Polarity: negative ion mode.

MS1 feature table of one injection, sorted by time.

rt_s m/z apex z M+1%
1120 137.007 1.7e1 - -
1120 393.831 1.2e1 - -
1120 189.885 7.1e0 - -
1121 448.675 1.6e1 - -
1121 399.706 1.1e1 - -
1122 360.717 2.0e1 - -
1122 595.582 9.5e0 - -
1123 505.630 6.5e0 - -
1123 132.869 6.1e0 - -
1124 309.783 1.1e1 - -
1125 300.787 2.1e1 - -
1125 102.951 2.0e1 - -
1125 140.902 1.8e1 - -
1125 352.857 1.2e1 - -
1125 298.778 1.0e1 - -
1126 144.898 2.4e1 - -
1126 143.900 1.7e1 - -
1126 148.899 1.3e1 - -
1126 220.832 1.2e1 - -
1127 217.826 1.5e1 - -
1127 474.651 7.4e0 - -
1128 394.830 1.3e1 - -
1129 249.811 1.0e1 - -
1129 402.702 8.1e0 - -
1129 393.704 7.2e0 - -
1130 598.580 6.1e0 - -
1132 301.787 2.1e1 - -
1132 303.787 1.9e1 - -
1132 320.759 1.4e1 - -
1132 187.887 1.0e1 - -
1132 247.809 9.4e0 - -
1132 350.857 8.1e0 - -
1132 406.806 6.1e0 - -
1133 300.790 2.2e1 - -
1133 122.970 2.1e1 - -
1134 393.834 1.3e1 - -
1134 190.888 1.3e1 - -
1135 244.857 7.1e0 - -
1136 299.790 1.9e1 - -
1136 146.937 1.2e1 - -
1136 187.884 8.1e0 - -
1136 260.816 6.1e0 - -
1137 143.897 2.2e1 - -
1137 452.688 1.0e1 - -
1137 270.872 9.1e0 - -
1138 361.720 1.4e1 - -
1138 446.679 1.0e1 - -
1138 257.826 7.1e0 - -
1140 299.784 1.4e1 - -
1140 242.866 1.4e1 - -
1140 357.719 1.3e1 - -
1140 274.802 7.1e0 - -
1140 346.784 6.1e0 - -
1140 442.688 5.1e0 - -
1141 240.861 1.3e1 - -
1141 420.701 6.6e0 - -
1141 402.718 6.1e0 - -
1141 444.668 5.1e0 - -
1141 316.867 5.1e0 - -
1144 116.926 8.9e0 - -
1144 326.908 3.6e0 - -
1145 310.784 2.0e1 - -
1145 364.716 9.7e0 - -
1145 184.889 9.1e0 - -
1145 305.872 9.1e0 - -
1145 646.610 7.1e0 - -
1145 423.674 5.1e0 - -
1146 519.602 5.1e0 - -
1147 137.008 1.9e1 - -
1147 371.731 6.1e0 - -
1148 216.829 1.2e1 - -
1148 452.753 1.2e1 - -
1148 187.891 1.0e1 - -
1148 264.809 6.1e0 - -
1149 190.927 7.4e0 - -
1149 434.774 4.1e0 - -
1151 391.822 1.2e1 - -
1151 306.877 8.1e0 - -
1151 318.759 8.1e0 - -
1152 446.671 8.1e0 - -
1152 525.625 4.1e0 - -
1153 450.676 8.1e0 - -
1154 148.902 2.0e1 - -
1154 299.794 1.8e1 - -
1154 525.705 5.5e0 - -
1155 449.768 9.1e0 - -
1155 727.507 3.6e0 - -
1156 309.783 1.2e1 - -
1156 103.919 1.0e1 - -
1156 446.756 8.1e0 - -
1156 408.702 6.1e0 - -
1157 367.715 1.1e1 - -
1157 244.866 6.8e0 - -
1157 380.711 6.1e0 - -
1157 373.721 5.4e0 - -
1157 365.756 4.1e0 - -
1157 636.636 4.1e0 - -
1158 315.784 5.5e0 - -
1158 115.920 4.1e0 - -
1159 219.827 1.2e1 - -
